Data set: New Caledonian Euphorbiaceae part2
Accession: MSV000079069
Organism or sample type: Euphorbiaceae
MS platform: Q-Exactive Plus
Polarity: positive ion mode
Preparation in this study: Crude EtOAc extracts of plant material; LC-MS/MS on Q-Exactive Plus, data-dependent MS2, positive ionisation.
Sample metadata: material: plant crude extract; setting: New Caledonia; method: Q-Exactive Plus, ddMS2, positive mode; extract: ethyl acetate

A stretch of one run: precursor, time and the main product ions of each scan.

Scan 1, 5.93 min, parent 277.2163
m/z | intensidade
---: | ---:
67.0549 | 685
69.0705 | 579
79.0548 | 549
81.0340 | 603
81.0704 | 730
93.0703 | 1000
95.0495 | 543
95.0859 | 382
105.0701 | 326
107.0858 | 540
121.1013 | 286
133.1012 | 305
151.1117 | 309
277.2159 | 414

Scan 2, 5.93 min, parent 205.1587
m/z | intensidade
---: | ---:
69.0705 | 272
83.0860 | 72
93.0703 | 149
95.0859 | 50
107.0858 | 251
109.1015 | 63
121.1013 | 1000
122.1046 | 54
135.1169 | 116
147.1171 | 41
149.0962 | 79
163.1117 | 377
163.1481 | 91
205.1587 | 228

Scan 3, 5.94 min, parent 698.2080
m/z | intensidade
---: | ---:
135.0435 | 146
169.0495 | 351
179.0340 | 1000
183.0650 | 231
193.0491 | 162
197.0444 | 511
469.0992 | 68
483.1068 | 139
501.1163 | 168
502.1244 | 217
511.1024 | 76
561.1396 | 350
571.1217 | 67
589.1333 | 339

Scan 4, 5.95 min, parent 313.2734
m/z | intensidade
---: | ---:
55.0550 | 105
57.0342 | 323
57.0706 | 1000
67.0549 | 149
69.0705 | 182
71.0861 | 744
81.0704 | 245
83.0860 | 206
85.1017 | 461
95.0860 | 361
97.1015 | 104
109.1015 | 146
123.1171 | 75
313.2735 | 117

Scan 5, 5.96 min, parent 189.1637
m/z | intensidade
---: | ---:
55.0549 | 65
69.0705 | 96
81.0704 | 231
91.0548 | 69
93.0702 | 94
95.0859 | 392
105.0702 | 361
107.0858 | 138
109.1014 | 102
119.0857 | 548
133.1012 | 615
147.1168 | 434
161.1324 | 336
189.1637 | 1000

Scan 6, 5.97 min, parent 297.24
m/z | intensidade
---: | ---:
55.0549 | 348
57.0706 | 628
67.0549 | 670
69.0705 | 832
71.0861 | 372
81.0704 | 1000
83.0860 | 650
93.0703 | 427
95.0859 | 869
97.1015 | 477
107.0858 | 438
109.1014 | 468
121.1014 | 426
135.1169 | 368

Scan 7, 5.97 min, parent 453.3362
m/z | intensidade
---: | ---:
95.0860 | 877
107.0858 | 692
109.1014 | 689
119.0858 | 856
121.1014 | 726
133.1012 | 757
135.1167 | 471
145.1012 | 500
161.1324 | 510
175.1483 | 474
187.1481 | 1000
189.1636 | 787
201.1638 | 952
407.3318 | 570

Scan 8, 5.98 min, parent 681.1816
m/z | intensidade
---: | ---:
135.0445 | 203
165.0182 | 199
169.0497 | 556
179.0339 | 1000
183.0653 | 286
193.0495 | 174
197.0445 | 712
377.0655 | 259
469.0921 | 173
483.1050 | 313
501.1188 | 275
502.1267 | 330
561.1389 | 239
589.1331 | 318

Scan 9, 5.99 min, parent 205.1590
m/z | intensidade
---: | ---:
69.0705 | 158
93.0704 | 114
95.0859 | 86
107.0858 | 300
119.0858 | 97
121.1014 | 642
135.1168 | 92
145.1014 | 109
149.0961 | 134
161.1325 | 89
163.1117 | 1000
163.1480 | 131
187.1481 | 98
205.1587 | 288

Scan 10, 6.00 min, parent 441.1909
m/z | intensidade
---: | ---:
95.0859 | 274
107.0859 | 203
109.1014 | 177
121.1013 | 237
135.1171 | 175
149.1325 | 224
163.1481 | 541
191.1065 | 239
323.1276 | 251
377.1744 | 1000
379.1903 | 380
395.1849 | 306
405.1692 | 630
423.1806 | 410

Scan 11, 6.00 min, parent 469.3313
m/z | intensidade
---: | ---:
95.0860 | 491
107.0858 | 430
119.0858 | 413
121.1012 | 382
133.1013 | 363
163.1481 | 471
175.1481 | 916
189.1637 | 854
201.1274 | 388
269.1901 | 508
395.2944 | 865
405.3159 | 514
423.3256 | 1000
469.3324 | 607

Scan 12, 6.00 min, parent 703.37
m/z | intensidade
---: | ---:
69.0341 | 57
193.0837 | 217
281.0992 | 176
363.1778 | 615
364.1820 | 29
451.1938 | 233
489.2453 | 20
533.2724 | 529
534.2745 | 50
621.2877 | 198
622.2903 | 22
625.1323 | 22
643.1419 | 57
703.3663 | 1000
